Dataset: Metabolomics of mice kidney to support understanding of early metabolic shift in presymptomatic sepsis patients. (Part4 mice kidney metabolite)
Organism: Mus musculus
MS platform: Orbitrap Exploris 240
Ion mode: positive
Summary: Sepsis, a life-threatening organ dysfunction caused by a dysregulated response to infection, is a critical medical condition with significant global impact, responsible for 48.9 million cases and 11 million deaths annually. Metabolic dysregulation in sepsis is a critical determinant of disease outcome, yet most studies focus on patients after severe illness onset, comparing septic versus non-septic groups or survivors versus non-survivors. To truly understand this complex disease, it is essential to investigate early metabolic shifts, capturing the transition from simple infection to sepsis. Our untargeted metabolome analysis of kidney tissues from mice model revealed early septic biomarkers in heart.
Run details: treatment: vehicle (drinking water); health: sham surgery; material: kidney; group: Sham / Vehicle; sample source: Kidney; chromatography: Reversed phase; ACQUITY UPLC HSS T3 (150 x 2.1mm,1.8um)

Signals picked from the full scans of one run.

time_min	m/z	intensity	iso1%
6.72	710.378	4.7e5	-
6.72	73.065	4.4e5	-
6.72	736.187	3.8e5	-
6.72	167.107	3.6e5	-
6.72	703.383	3.3e5	-
6.74	524.830	1.5e6	57
6.74	520.351	1.1e6	-
6.74	713.424	1.0e6	-
6.74	679.757	1.0e6	107
6.74	357.215	8.9e5	-
6.74	730.064	8.3e5	86
6.74	699.425	6.1e5	-
6.74	682.411	5.1e5	-
6.74	548.303	4.5e5	-
6.74	773.599	4.2e5	-
6.75	646.737	2.7e6	-
6.75	492.318	2.3e6	27
6.75	807.668	2.2e6	157
6.75	646.937	1.5e6	-
6.75	646.335	1.2e6	-
6.75	338.205	9.5e5	-
6.75	261.145	8.7e5	-
6.75	647.138	8.4e5	-
6.75	698.056	6.3e5	-
6.75	744.729	6.1e5	-
6.75	366.203	5.7e5	-
6.75	699.675	5.7e5	-
6.75	687.643	5.2e5	-
6.75	773.397	4.9e5	-
6.75	206.154	3.7e5	-
6.75	774.200	3.6e5	-
6.75	635.654	3.4e5	-
6.75	755.374	3.4e5	-
6.75	611.311	2.8e5	-
6.76	708.763	2.4e6	-
6.76	708.563	2.1e6	-
6.76	436.254	1.8e6	45
6.76	708.964	1.7e6	-
6.76	499.804	1.7e6	45
6.76	885.702	1.4e6	-
6.76	885.450	1.2e6	86
6.76	709.165	1.0e6	-
6.76	765.170	9.8e5	-
6.76	600.315	8.2e5	-
6.76	513.006	7.9e5	-
6.76	512.755	7.5e5	-
6.76	380.218	7.0e5	-
6.76	885.200	6.5e5	-
6.76	715.356	6.2e5	-
6.76	405.214	6.0e5	-
6.76	336.192	5.0e5	-
6.76	764.668	4.9e5	-
6.76	852.463	3.3e5	-
6.76	627.313	3.1e5	-
6.76	402.200	3.1e5	-
6.77	301.152	2.4e6	-
6.77	566.352	2.0e6	71
6.77	578.852	1.9e6	55
6.77	588.018	1.3e6	98
6.77	531.296	1.2e6	-
6.77	588.995	1.0e6	117
6.77	597.838	9.5e5	58
6.77	180.102	6.9e5	-
6.77	190.086	6.6e5	-
6.77	825.405	4.9e5	-
6.77	822.442	4.3e5	-
6.77	403.255	3.7e5	-
6.77	860.456	3.7e5	-
6.77	117.091	3.2e5	-
6.77	159.065	2.7e5	-
6.77	736.392	2.5e5	-
6.78	281.150	2.6e6	-
6.78	732.877	2.3e6	133
6.78	617.306	1.7e6	64
6.78	564.360	1.5e6	-
6.78	724.996	1.1e6	100
6.78	488.254	1.1e6	-
6.78	604.846	1.1e6	-
6.78	777.975	9.0e5	-
6.78	384.190	8.4e5	-
6.78	758.376	7.5e5	-
6.78	707.715	6.0e5	116
6.78	874.968	5.3e5	80
6.78	778.200	5.2e5	-
6.78	625.032	3.7e5	135
6.78	867.017	3.6e5	-
6.78	233.102	3.4e5	-
6.78	417.234	3.4e5	-
6.79	694.914	1.9e6	-
6.79	572.587	1.7e6	-
6.79	721.034	1.6e6	122
6.79	530.330	1.5e6	-
6.79	812.952	1.4e6	69
6.79	694.664	1.3e6	100
6.79	723.427	1.1e6	-
6.79	812.700	1.1e6	128
6.79	650.762	9.5e5	-
6.79	650.562	9.3e5	-
6.79	796.436	9.1e5	100
6.79	837.484	8.3e5	94
6.79	541.278	7.5e5	-
6.79	541.027	7.2e5	63
6.79	675.855	7.2e5	66
6.79	723.677	6.8e5	-
6.79	193.143	6.5e5	-
6.79	421.245	5.6e5	-
6.79	875.096	3.9e5	-
6.79	793.425	3.2e5	-
6.80	401.276	2.7e6	19
6.80	542.786	1.7e6	55
6.80	762.780	1.6e6	140
6.80	572.337	1.2e6	-
6.80	605.296	1.1e6	76
6.80	394.234	8.8e5	-
6.80	589.824	8.0e5	73
6.80	565.014	7.4e5	84
6.80	423.258	7.1e5	-
6.80	572.814	7.0e5	-
6.80	618.009	6.9e5	-
6.80	714.734	5.2e5	117
6.80	592.337	4.2e5	-
6.80	760.273	3.7e5	-
6.80	857.679	3.7e5	-
6.81	213.160	1.5e6	-
6.81	834.959	1.4e6	-
6.81	834.708	1.4e6	65
6.81	759.940	1.0e6	-
6.81	594.315	1.0e6	57
6.81	759.772	9.9e5	-
6.81	668.169	9.8e5	-
6.81	667.968	9.7e5	-
6.81	199.144	9.2e5	-
6.81	567.093	8.6e5	-
6.81	662.649	7.6e5	-
6.81	834.457	7.5e5	77
6.81	531.807	6.6e5	63
6.81	760.106	6.0e5	-
6.81	759.441	4.0e5	-
6.82	839.474	1.9e6	97
6.82	493.303	1.2e6	-
6.82	819.769	1.1e6	128
6.82	340.163	8.8e5	-
6.82	415.303	8.6e5	-
6.82	813.488	8.3e5	103
6.82	472.765	7.7e5	-
6.82	755.455	6.5e5	150
6.82	893.474	5.0e5	-
6.82	651.381	5.0e5	-
6.82	672.359	4.4e5	-
6.82	726.398	3.2e5	-
6.83	580.665	1.9e6	71
6.83	803.445	1.4e6	-
6.83	803.588	1.1e6	-
6.83	249.127	1.0e6	-
6.83	608.384	8.8e5	-
6.83	338.205	8.0e5	-
6.83	937.350	5.7e5	-
6.83	814.296	5.6e5	-
6.83	776.786	5.0e5	-
6.83	840.978	4.4e5	-
6.83	804.018	2.8e5	-
6.84	557.334	2.7e6	31
6.84	905.511	2.2e6	107
6.84	870.242	2.2e6	159
6.84	210.110	2.1e6	-
6.84	474.283	2.1e6	-
6.84	697.198	2.0e6	-
6.84	719.147	1.7e6	-
6.84	580.497	1.6e6	144
6.84	441.250	1.3e6	-
6.84	644.687	1.2e6	105
6.84	719.398	1.1e6	-
6.84	788.072	1.1e6	-
6.84	67.113	9.5e5	-
6.84	673.792	9.4e5	-
6.84	67.150	9.3e5	-
6.84	433.248	8.7e5	-
6.84	673.588	8.6e5	-
6.84	762.743	8.2e5	168
6.84	841.733	8.1e5	-
6.84	772.382	8.0e5	74
6.84	407.265	7.4e5	-
6.84	498.832	7.2e5	85
6.84	188.128	7.1e5	-
6.84	670.856	6.3e5	-
6.84	317.126	4.0e5	-
6.84	652.348	3.7e5	-
6.84	153.091	3.5e5	-
6.86	890.146	1.7e6	117
6.86	854.761	1.0e6	131
6.86	871.457	9.8e5	-
6.86	387.261	7.6e5	-
6.86	659.355	7.6e5	-
6.86	403.255	6.9e5	-
6.86	302.207	6.2e5	-
6.86	95.085	5.3e5	-
6.86	673.359	4.9e5	-
6.86	813.440	4.6e5	-
6.86	653.766	4.6e5	-
6.87	684.386	2.7e6	49
